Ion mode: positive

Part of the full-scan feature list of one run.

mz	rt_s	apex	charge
231.907	374	4.6e3	-
499.215	374	4.4e3	-
124.086	375	3.2e4	-
303.232	375	2.0e4	1
340.656	375	4.3e3	-
642.360	375	1.5e4	1
801.492	375	6.0e3	1
371.265	375	5.5e3	-
125.084	375	4.7e3	-
99.512	375	4.6e3	-
796.538	375	2.9e4	1
630.306	375	7.0e3	1
327.230	375	4.4e3	-
319.651	375	5.6e3	2
600.350	376	2.5e4	1
546.593	376	6.6e3	-
780.548	376	6.2e3	-
542.321	376	5.3e3	-
653.314	376	5.1e3	-
255.628	376	2.9e4	2
291.252	376	2.5e4	1
538.245	376	2.2e4	1
757.469	376	1.9e4	1
336.311	376	1.6e4	-
288.600	376	1.1e4	-
555.233	376	1.0e4	-
265.596	376	8.5e3	-
782.562	376	7.0e3	1
584.310	376	6.7e3	-
151.095	376	6.7e3	-
725.554	376	6.4e3	-
560.224	376	6.2e3	-
365.134	376	6.2e3	-
519.800	376	6.0e3	-
622.199	376	5.1e3	-
357.260	376	3.0e4	1
335.278	376	2.3e4	-
259.147	376	1.5e4	-
492.742	376	1.0e4	-
484.252	376	9.1e3	2
